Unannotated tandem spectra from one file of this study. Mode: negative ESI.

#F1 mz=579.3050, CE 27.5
<mz_array>502.292 277.216 61.988</mz_array>
<intensity_array>11 13 999</intensity_array>

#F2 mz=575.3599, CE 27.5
<mz_array>515.337 291.796 199.835 161.025 135.045 113.116 59.014 54.916</mz_array>
<intensity_array>21 16 14 33 17 14 999 15</intensity_array>

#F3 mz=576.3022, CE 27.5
<mz_array>299.045 277.218 225.007 206.995 164.986 152.987 148.991 136.992 134.976 122.976 101.024 94.981 85.029 80.965 79.957 78.986 71.014 61.988</mz_array>
<intensity_array>12 15 42 10 36 20 18 10 23 12 10 54 10 221 32 19 22 999</intensity_array>

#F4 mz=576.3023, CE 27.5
<mz_array>80.965 61.988</mz_array>
<intensity_array>17 999</intensity_array>

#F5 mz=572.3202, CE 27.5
<mz_array>572.320 487.344 469.332 187.097 125.097 61.988 59.014</mz_array>
<intensity_array>654 45 25 11 27 999 10</intensity_array>

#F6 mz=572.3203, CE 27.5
<mz_array>572.320 487.343 469.332 423.326 61.988 59.014</mz_array>
<intensity_array>735 51 21 13 999 12</intensity_array>

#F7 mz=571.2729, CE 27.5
<mz_array>571.273 535.125 473.353 471.348 152.996 132.923 116.929 116.921 115.921 100.934 99.926 78.959 61.988</mz_array>
<intensity_array>611 11 11 59 13 14 53 40 999 28 120 24 183</intensity_array>

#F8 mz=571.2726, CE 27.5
<mz_array>571.273 473.355 471.347 152.996 132.924 116.929 116.921 115.921 100.933 99.926 78.959 61.988</mz_array>
<intensity_array>679 12 40 11 15 66 38 999 35 139 24 141</intensity_array>

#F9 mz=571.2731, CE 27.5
<mz_array>571.273 471.347 132.923 116.929 116.921 115.921 100.934 99.926 61.988</mz_array>
<intensity_array>594 19 13 46 43 999 41 109 51</intensity_array>

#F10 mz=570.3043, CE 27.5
<mz_array>570.305 485.327 467.317 161.025 83.051 61.988 59.014</mz_array>
<intensity_array>737 55 17 14 11 999 12</intensity_array>

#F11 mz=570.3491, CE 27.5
<mz_array>61.988 59.014</mz_array>
<intensity_array>999 11</intensity_array>

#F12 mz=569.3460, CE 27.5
<mz_array>569.346 488.345 487.343 256.757 253.218 162.028 161.024 152.996 133.030 78.959 61.988 59.014</mz_array>
<intensity_array>603 106 999 13 26 35 112 37 30 28 86 12</intensity_array>

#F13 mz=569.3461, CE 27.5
<mz_array>569.346 488.345 487.343 470.332 469.333 467.318 443.352 441.341 427.322 423.326 393.318 275.092 178.026 167.865 162.030 161.024 135.045 134.037 133.029 83.025 71.050 61.988 59.014</mz_array>
<intensity_array>999 88 801 20 144 29 18 20 17 47 14 26 19 16 12 30 14 42 31 13 22 74 73</intensity_array>

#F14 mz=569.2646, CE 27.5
<mz_array>117.929 117.019 116.929 99.926 73.029</mz_array>
<intensity_array>43 16 999 84 10</intensity_array>

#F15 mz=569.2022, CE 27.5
<mz_array>569.201 408.174 407.171 389.160 345.171 333.173 327.160 315.160 309.148 301.144 283.134 242.960 212.950 211.133 190.063 178.027 161.024 160.053 151.040 137.024 135.045 134.038 133.029 116.929 115.921 99.926 72.993 59.014</mz_array>
<intensity_array>27 102 999 128 38 30 64 96 37 155 96 70 31 68 47 65 93 27 38 33 53 27 61 278 151 82 426 30</intensity_array>

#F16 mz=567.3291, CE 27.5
<mz_array>567.330 486.332 485.327 467.316 355.224 249.919 161.025 152.996 133.030 83.050 80.917 61.988 59.014</mz_array>
<intensity_array>765 125 999 63 28 17 72 17 32 34 17 269 146</intensity_array>

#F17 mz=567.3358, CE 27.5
<mz_array>473.355 472.350 471.348 469.335 160.905 159.810 152.995 80.948 78.959 61.988</mz_array>
<intensity_array>30 172 999 27 11 11 12 11 16 56</intensity_array>

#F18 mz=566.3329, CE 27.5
<mz_array>61.988 59.014</mz_array>
<intensity_array>999 13</intensity_array>

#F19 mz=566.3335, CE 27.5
<mz_array>61.988 59.014</mz_array>
<intensity_array>999 32</intensity_array>

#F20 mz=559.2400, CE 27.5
<mz_array>559.240 515.242 475.267 474.263 468.252 437.058 362.436 362.194 323.663 278.221 277.217 267.066 214.048 211.075 196.038 152.996 140.012 109.030 101.107 100.910 78.959 71.014 61.988 59.014</mz_array>
<intensity_array>191 28 39 269 11 14 12 39 14 68 999 21 42 13 22 30 22 11 12 10 144 13 788 20</intensity_array>

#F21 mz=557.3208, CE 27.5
<mz_array>480.309 255.233 61.988</mz_array>
<intensity_array>11 19 999</intensity_array>

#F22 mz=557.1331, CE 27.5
<mz_array>557.135 513.144 495.133 477.126 471.132 453.123 189.056 184.918 141.936 140.928 135.045 126.905 117.929 116.929 115.921 100.934 99.926 98.956 96.960 71.014 61.988 59.014</mz_array>
<intensity_array>167 57 15 10 29 33 26 19 11 12 22 27 38 999 248 17 141 16 29 12 10 41</intensity_array>

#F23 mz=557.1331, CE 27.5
<mz_array>557.135 513.144 495.133 477.126 471.132 453.123 189.056 184.918 141.936 140.928 135.045 126.905 117.929 116.929 115.921 100.934 99.926 98.956 96.960 71.014 61.988 59.014</mz_array>
<intensity_array>167 57 15 10 29 33 26 19 11 12 22 27 38 999 248 17 141 16 29 12 10 41</intensity_array>

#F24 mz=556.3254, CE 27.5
<mz_array>556.326 472.352 471.347 161.025 82.961 61.988</mz_array>
<intensity_array>529 13 77 12 13 999</intensity_array>

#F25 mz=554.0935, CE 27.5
<mz_array>491.097 341.067 312.060 311.056 283.060 268.068 267.066 249.057 243.066 193.050 180.038 179.035 175.040 174.033 161.024 152.012 150.033 149.024 136.049 135.045 134.037 133.029 121.030 109.029 78.959 61.988</mz_array>
<intensity_array>19 35 18 291 24 16 244 10 42 12 36 999 14 15 202 23 19 34 19 684 22 56 15 29 29 197</intensity_array>

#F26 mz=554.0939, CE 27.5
<mz_array>491.098 341.067 312.061 311.056 283.061 267.066 180.038 179.035 161.024 150.032 149.024 136.049 135.045 134.037 133.029 109.030 61.988 59.014</mz_array>
<intensity_array>25 74 16 193 17 161 35 999 274 20 45 19 660 14 65 26 146 10</intensity_array>

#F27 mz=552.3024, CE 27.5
<mz_array>471.348 299.044 253.218 225.007 206.996 164.986 152.987 148.992 134.976 125.024 122.976 106.981 101.024 94.981 80.965 79.957 78.986 71.014 61.988</mz_array>
<intensity_array>113 17 11 72 13 50 27 27 29 10 16 13 15 68 305 40 26 36 999</intensity_array>

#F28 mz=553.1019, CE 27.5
<mz_array>521.158 505.187 493.159 397.141 387.166 357.133 356.128 337.119 305.094 293.103 195.066 179.035 165.056 163.040 161.025 150.032 149.025 145.029 135.045 134.061 133.029 122.038 109.030 96.960 79.957 72.993 61.988 59.014</mz_array>
<intensity_array>22 14 13 20 41 29 13 14 12 12 33 13 62 14 43 56 18 13 42 17 16 13 14 999 32 20 47 84</intensity_array>

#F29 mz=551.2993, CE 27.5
<mz_array>383.405 279.233 161.125 89.882 61.988</mz_array>
<intensity_array>449 999 446 406 871</intensity_array>

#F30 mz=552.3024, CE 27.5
<mz_array>471.348 299.044 253.218 225.007 206.996 164.986 152.987 148.992 134.976 125.024 122.976 106.981 101.024 94.981 80.965 79.957 78.986 71.014 61.988</mz_array>
<intensity_array>113 17 11 72 13 50 27 27 29 10 16 13 15 68 305 40 26 36 999</intensity_array>

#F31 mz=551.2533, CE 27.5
<mz_array>551.253 299.044 275.093 251.202 225.008 206.997 164.986 161.024 152.986 148.992 134.976 134.037 133.029 125.025 122.976 106.981 101.024 94.981 87.009 85.030 80.965 79.957 78.986 73.029 71.014 63.962 61.988 59.014</mz_array>
<intensity_array>999 28 31 23 126 19 112 26 54 56 49 29 21 32 33 40 32 159 29 33 716 112 68 21 75 14 235 25</intensity_array>

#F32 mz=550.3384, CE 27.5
<mz_array>61.988 59.014</mz_array>
<intensity_array>999 34</intensity_array>

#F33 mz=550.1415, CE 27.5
<mz_array>61.988</mz_array>
<intensity_array>999</intensity_array>

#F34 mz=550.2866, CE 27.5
<mz_array>469.334 61.988 59.014</mz_array>
<intensity_array>24 999 15</intensity_array>

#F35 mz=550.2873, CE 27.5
<mz_array>275.093 161.024 134.037 133.029 80.965 61.988</mz_array>
<intensity_array>19 11 14 12 30 999</intensity_array>

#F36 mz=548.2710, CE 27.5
<mz_array>161.025 61.988 59.014</mz_array>
<intensity_array>10 999 18</intensity_array>

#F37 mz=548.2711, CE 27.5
<mz_array>225.007 164.986 94.981 80.965 79.957 78.986 61.988 59.014</mz_array>
<intensity_array>17 15 14 84 14 10 999 11</intensity_array>

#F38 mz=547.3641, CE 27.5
<mz_array>547.363 69.385 59.014</mz_array>
<intensity_array>41 15 999</intensity_array>

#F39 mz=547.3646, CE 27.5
<mz_array>489.348 487.340 469.331 241.202 145.029 69.905 68.944 61.988 59.014</mz_array>
<intensity_array>161 520 209 129 221 739 114 449 999</intensity_array>

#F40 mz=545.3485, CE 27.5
<mz_array>59.014</mz_array>
<intensity_array>999</intensity_array>

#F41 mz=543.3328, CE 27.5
<mz_array>59.014</mz_array>
<intensity_array>999</intensity_array>

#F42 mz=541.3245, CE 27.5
<mz_array>135.045 89.024 88.988 88.004 80.965 61.988 60.993 59.014</mz_array>
<intensity_array>11 39 999 12 14 17 156 14</intensity_array>

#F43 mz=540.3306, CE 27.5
<mz_array>540.331 455.353 61.988</mz_array>
<intensity_array>613 86 999</intensity_array>

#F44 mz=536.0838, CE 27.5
<mz_array>312.059 311.056 296.033 282.049 281.045 280.037 279.030 268.037 264.043 253.049 253.015 252.043 251.035 197.046 179.035 163.040 162.028 161.024 145.030 135.045 133.030 123.045 123.009 119.050 117.035 72.993 61.988 59.014</mz_array>
<intensity_array>82 999 21 18 287 504 456 27 23 20 81 83 56 22 22 33 18 235 80 99 69 18 26 22 17 24 124 189</intensity_array>

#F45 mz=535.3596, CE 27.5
<mz_array>61.988</mz_array>
<intensity_array>999</intensity_array>

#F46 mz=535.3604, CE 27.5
<mz_array>98.198 61.988</mz_array>
<intensity_array>18 999</intensity_array>

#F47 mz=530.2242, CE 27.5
<mz_array>381.229 294.216 293.212 276.205 275.203 254.097 253.093 171.103 161.046 113.025 101.024 89.025 85.030 73.029 71.014 61.988 59.014</mz_array>
<intensity_array>21 87 63 19 15 18 27 19 15 21 22 18 26 13 29 999 449</intensity_array>

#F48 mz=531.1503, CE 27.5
<mz_array>531.153 489.139 471.128 427.139 239.056 197.045 179.035 163.040 161.025 151.040 147.046 136.049 135.045 134.038 123.045 119.050 72.993 71.014 59.014</mz_array>
<intensity_array>55 31 32 38 22 42 95 20 21 13 15 31 999 24 16 23 44 11 106</intensity_array>

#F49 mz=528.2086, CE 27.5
<mz_array>61.988 59.014</mz_array>
<intensity_array>999 150</intensity_array>

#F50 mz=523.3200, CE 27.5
<mz_array>523.320 497.712 490.481 456.766 211.096 93.931 78.959 77.058</mz_array>
<intensity_array>999 110 118 95 99 101 112 89</intensity_array>

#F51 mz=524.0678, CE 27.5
<mz_array>462.074 461.073 286.044 285.040 198.049 197.045 179.035 175.040 165.019 162.028 161.025 151.004 137.024 135.045 133.030 128.072 123.045 113.024 109.029 101.024 89.025 88.988 85.029 73.029 72.993 71.014 61.988 59.014</mz_array>
<intensity_array>26 346 84 999 19 18 34 21 42 21 62 34 24 61 75 20 19 39 18 22 17 20 39 20 34 42 52 74</intensity_array>

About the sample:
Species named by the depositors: Perilla frutescens
Instrument: Q Exactive
Study: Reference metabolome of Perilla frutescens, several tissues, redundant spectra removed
